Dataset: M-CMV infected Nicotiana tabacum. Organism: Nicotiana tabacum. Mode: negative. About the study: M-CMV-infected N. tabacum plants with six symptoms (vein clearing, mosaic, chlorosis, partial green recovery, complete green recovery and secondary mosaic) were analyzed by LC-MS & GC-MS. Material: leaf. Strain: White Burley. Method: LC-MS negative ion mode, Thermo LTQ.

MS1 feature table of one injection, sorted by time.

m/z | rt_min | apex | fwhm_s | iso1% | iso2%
206.2 | 3.94 | 1.2e3 | 7 | - | -
502.0 | 3.94 | 1.2e3 | 2 | - | -
353.1 | 3.94 | 7.5e2 | 16 | - | -
350.9 | 3.94 | 7.3e2 | 5 | - | -
278.3 | 3.94 | 7.1e2 | 3 | - | -
470.4 | 3.95 | 2.7e3 | 2 | 45 | -
424.3 | 3.95 | 1.3e3 | 3 | - | -
270.3 | 3.95 | 7.9e2 | 18 | - | -
305.0 | 3.95 | 7.0e2 | 16 | - | -
413.2 | 3.96 | 4.3e3 | 3 | 21 | -
803.4 | 3.96 | 3.1e3 | 3 | - | -
201.1 | 3.96 | 2.1e3 | 3 | - | -
249.1 | 3.96 | 1.7e3 | 4 | - | -
468.4 | 3.96 | 1.5e3 | 5 | - | -
541.2 | 3.96 | 1.3e3 | 6 | - | -
386.6 | 3.96 | 1.0e3 | 6 | - | -
350.6 | 3.96 | 1.0e3 | 12 | - | -
578.9 | 3.96 | 8.2e2 | 3 | - | -
517.3 | 3.97 | 2.5e3 | 3 | - | -
579.5 | 3.97 | 9.8e2 | 6 | - | -
440.6 | 3.97 | 9.5e2 | 6 | - | -
359.0 | 3.97 | 8.8e2 | 6 | - | -
314.4 | 3.97 | 7.5e2 | 11 | - | -
430.6 | 3.97 | 7.4e2 | 3 | - | -
483.3 | 3.98 | 1.6e3 | 4 | - | -
575.4 | 3.98 | 8.7e2 | 7 | - | -
837.4 | 3.98 | 2.5e3 | 3 | 46 | -
533.0 | 3.98 | 1.3e3 | 9 | - | -
365.2 | 3.98 | 1.2e3 | 6 | - | -
509.7 | 3.98 | 1.1e3 | 2 | - | -
475.2 | 3.98 | 1.0e3 | 5 | - | -
601.4 | 3.98 | 1.0e3 | 5 | - | -
657.5 | 3.98 | 9.7e2 | 4 | 56 | -
385.2 | 3.98 | 7.3e2 | 4 | - | -
348.3 | 3.98 | 7.0e2 | 9 | - | -
841.4 | 3.99 | 1.9e3 | 4 | - | -
863.3 | 3.99 | 1.3e3 | 3 | - | -
618.7 | 3.99 | 1.2e3 | 2 | - | -
536.5 | 3.99 | 1.0e3 | 4 | - | -
342.5 | 3.99 | 8.2e2 | 7 | - | -
785.3 | 3.99 | 7.3e2 | 5 | 79 | -
745.2 | 3.99 | 7.2e2 | 5 | - | -
670.3 | 3.99 | 7.0e2 | 4 | - | -
289.1 | 4.00 | 2.8e3 | 2 | 20 | -
409.3 | 4.00 | 1.3e3 | 4 | - | -
469.4 | 4.00 | 1.2e3 | 3 | - | -
329.0 | 4.00 | 1.1e3 | 3 | - | -
323.0 | 4.00 | 1.1e3 | 3 | - | -
657.0 | 4.00 | 8.2e2 | 6 | 66 | -
96.1 | 4.00 | 8.2e2 | 6 | - | -
885.4 | 4.00 | 7.1e2 | 4 | - | -
971.7 | 4.01 | 3.2e3 | 4 | - | -
805.5 | 4.01 | 2.7e3 | 2 | 51 | -
489.4 | 4.01 | 2.5e3 | 2 | - | -
849.5 | 4.01 | 1.7e3 | 2 | - | -
490.7 | 4.01 | 1.4e3 | 5 | - | -
533.4 | 4.01 | 1.2e3 | 3 | - | -
265.1 | 4.02 | 4.1e3 | 2 | - | -
425.1 | 4.02 | 1.7e3 | 3 | - | -
563.3 | 4.02 | 1.5e3 | 3 | - | -
272.3 | 4.02 | 1.2e3 | 3 | - | -
387.2 | 4.02 | 8.0e2 | 16 | - | -
486.8 | 4.02 | 7.2e2 | 6 | - | -
627.5 | 4.02 | 7.1e2 | 8 | - | -
482.3 | 4.03 | 6.0e3 | 2 | - | -
634.5 | 4.03 | 4.3e3 | 3 | 33 | 18
542.8 | 4.03 | 4.1e3 | 2 | 34 | 17
477.4 | 4.03 | 1.3e3 | 3 | - | -
393.4 | 4.03 | 1.1e3 | 6 | - | -
415.3 | 4.03 | 9.8e2 | 8 | - | -
810.4 | 4.03 | 7.6e2 | 5 | - | -
648.8 | 4.03 | 7.0e2 | 2 | - | -
689.4 | 4.03 | 7.0e2 | 3 | - | -
291.2 | 4.03 | 2.2e3 | 2 | - | -
310.2 | 4.03 | 1.4e3 | 3 | - | -
455.0 | 4.03 | 1.1e3 | 5 | - | -
407.2 | 4.03 | 1.0e3 | 3 | - | -
678.7 | 4.03 | 9.5e2 | 4 | - | -
565.2 | 4.03 | 9.0e2 | 4 | - | -
465.1 | 4.03 | 9.0e2 | 5 | - | -
238.5 | 4.03 | 8.6e2 | 4 | - | -
889.3 | 4.03 | 8.4e2 | 2 | - | -
374.3 | 4.03 | 8.1e2 | 7 | - | -
723.2 | 4.03 | 8.1e2 | 3 | - | -
434.5 | 4.03 | 8.0e2 | 12 | - | -
337.3 | 4.03 | 7.5e2 | 4 | - | -
535.4 | 4.04 | 1.9e3 | 6 | - | -
391.2 | 4.04 | 1.6e3 | 4 | 31 | -
451.3 | 4.04 | 1.5e3 | 3 | - | -
487.3 | 4.04 | 1.0e3 | 4 | - | -
763.3 | 4.04 | 9.6e2 | 3 | - | -
355.0 | 4.04 | 7.3e2 | 7 | - | -
898.9 | 4.05 | 2.4e3 | 4 | - | -
395.3 | 4.05 | 2.4e3 | 2 | - | -
491.4 | 4.05 | 2.3e3 | 3 | 52 | -
396.3 | 4.05 | 1.3e3 | 3 | 42 | -
791.4 | 4.05 | 1.2e3 | 3 | - | -
334.2 | 4.05 | 1.1e3 | 6 | - | -
597.6 | 4.05 | 1.0e3 | 5 | - | -
316.7 | 4.05 | 9.1e2 | 7 | - | -
568.9 | 4.05 | 8.4e2 | 6 | - | -
406.2 | 4.05 | 8.2e2 | 4 | - | -
478.7 | 4.05 | 8.1e2 | 2 | - | -
577.4 | 4.06 | 6.0e3 | 2 | 20 | -
607.7 | 4.06 | 4.6e3 | 2 | 29 | -
517.4 | 4.06 | 1.9e3 | 3 | - | -
518.5 | 4.06 | 1.2e3 | 3 | - | -
673.2 | 4.06 | 9.1e2 | 5 | - | -
852.4 | 4.06 | 9.1e2 | 3 | - | -
519.5 | 4.06 | 7.3e2 | 9 | - | -
837.4 | 4.07 | 2.2e3 | 2 | 41 | -
373.0 | 4.07 | 1.2e3 | 5 | - | -
584.7 | 4.07 | 7.6e2 | 4 | - | -
606.3 | 4.07 | 7.6e2 | 9 | - | -
366.1 | 4.07 | 7.5e2 | 3 | - | -
509.3 | 4.07 | 7.4e2 | 6 | - | -
338.4 | 4.07 | 7.3e2 | 11 | - | -
265.1 | 4.07 | 2.7e3 | 2 | - | -
211.1 | 4.07 | 2.6e3 | 2 | - | -
564.5 | 4.07 | 1.4e3 | 3 | - | -
285.3 | 4.07 | 1.2e3 | 2 | - | -
651.3 | 4.07 | 1.1e3 | 4 | - | -
212.2 | 4.07 | 1.0e3 | 4 | - | -
250.7 | 4.08 | 3.0e3 | 7 | - | -
769.5 | 4.09 | 9.2e2 | 3 | - | -
456.5 | 4.09 | 9.2e2 | 3 | - | -
303.3 | 4.09 | 8.5e2 | 6 | - | -
403.1 | 4.09 | 7.7e2 | 3 | - | -
418.3 | 4.09 | 7.4e2 | 13 | - | -
334.7 | 4.10 | 1.4e3 | 7 | - | -
356.4 | 4.10 | 1.2e3 | 5 | - | -
715.1 | 4.11 | 2.7e3 | 2 | 45 | 20
192.3 | 4.11 | 1.6e3 | 2 | - | -
326.3 | 4.11 | 1.4e3 | 7 | - | -
258.6 | 4.11 | 1.2e3 | 13 | - | -
393.0 | 4.11 | 9.7e2 | 14 | - | -
379.2 | 4.11 | 9.2e2 | 5 | - | -
579.3 | 4.11 | 8.9e2 | 3 | - | -
339.2 | 4.11 | 8.8e2 | 5 | - | -
663.5 | 4.11 | 8.4e2 | 4 | - | -
761.6 | 4.11 | 8.0e2 | 3 | - | -
307.1 | 4.11 | 7.9e2 | 11 | - | -
760.5 | 4.11 | 7.6e2 | 4 | - | -
831.4 | 4.11 | 1.4e3 | 5 | - | -
312.7 | 4.11 | 1.2e3 | 5 | - | -
372.5 | 4.11 | 1.2e3 | 5 | - | -
350.8 | 4.11 | 1.0e3 | 5 | - | -
368.7 | 4.11 | 8.0e2 | 10 | - | -
335.4 | 4.11 | 7.9e2 | 4 | - | -
399.1 | 4.11 | 7.7e2 | 9 | - | -
439.2 | 4.11 | 7.4e2 | 7 | - | -
696.9 | 4.11 | 7.2e2 | 6 | - | -
314.0 | 4.11 | 7.0e2 | 5 | - | -
375.4 | 4.12 | 1.3e3 | 3 | - | -
390.3 | 4.12 | 7.7e2 | 3 | - | -
629.7 | 4.12 | 7.1e2 | 4 | - | -
250.9 | 4.13 | 2.7e3 | 18 | - | -
723.2 | 4.13 | 8.8e2 | 7 | - | -
298.3 | 4.13 | 8.5e2 | 6 | - | -
263.2 | 4.14 | 1.7e3 | 2 | - | -
587.1 | 4.14 | 1.6e3 | 2 | - | -
264.3 | 4.14 | 1.2e3 | 11 | - | -
635.4 | 4.14 | 9.5e2 | 2 | - | -
345.3 | 4.14 | 8.6e2 | 6 | - | -
576.7 | 4.14 | 8.4e2 | 3 | - | -
586.3 | 4.14 | 8.0e2 | 2 | - | -
325.3 | 4.15 | 5.4e3 | 4 | - | -
890.1 | 4.15 | 1.9e3 | 5 | - | -
494.4 | 4.15 | 1.0e3 | 5 | - | -
487.1 | 4.15 | 7.4e2 | 8 | - | -
915.1 | 4.16 | 3.1e3 | 3 | - | -
311.3 | 4.16 | 1.7e3 | 2 | - | -
943.4 | 4.16 | 1.4e3 | 4 | - | -
480.5 | 4.16 | 1.4e3 | 2 | - | -
733.1 | 4.16 | 1.7e3 | 2 | 41 | 25
510.6 | 4.16 | 1.7e3 | 2 | - | -
511.7 | 4.16 | 1.6e3 | 2 | - | -
607.3 | 4.16 | 1.4e3 | 4 | 50 | -
849.5 | 4.16 | 1.0e3 | 4 | - | -
247.9 | 4.16 | 9.6e2 | 1 | - | -
625.3 | 4.16 | 9.5e2 | 8 | - | -
476.6 | 4.16 | 8.8e2 | 6 | - | -
873.9 | 4.16 | 8.7e2 | 3 | - | -
569.5 | 4.16 | 8.1e2 | 6 | - | -
994.7 | 4.16 | 7.8e2 | 2 | - | -
397.1 | 4.16 | 7.6e2 | 5 | - | -
705.5 | 4.16 | 7.6e2 | 9 | - | -
737.3 | 4.16 | 7.2e2 | 11 | - | -
204.1 | 4.17 | 5.2e3 | 2 | - | -
316.3 | 4.17 | 3.3e3 | 1 | - | -
535.4 | 4.17 | 2.1e3 | 4 | - | -
203.0 | 4.17 | 1.7e3 | 3 | - | -
217.9 | 4.17 | 1.7e3 | 4 | - | -
220.0 | 4.17 | 1.7e3 | 4 | - | -
313.1 | 4.17 | 1.5e3 | 13 | - | -
578.2 | 4.17 | 1.4e3 | 3 | - | -
509.7 | 4.17 | 1.2e3 | 6 | - | -
837.6 | 4.17 | 1.2e3 | 3 | - | -
413.0 | 4.17 | 1.0e3 | 17 | - | -
433.9 | 4.17 | 9.4e2 | 3 | - | -
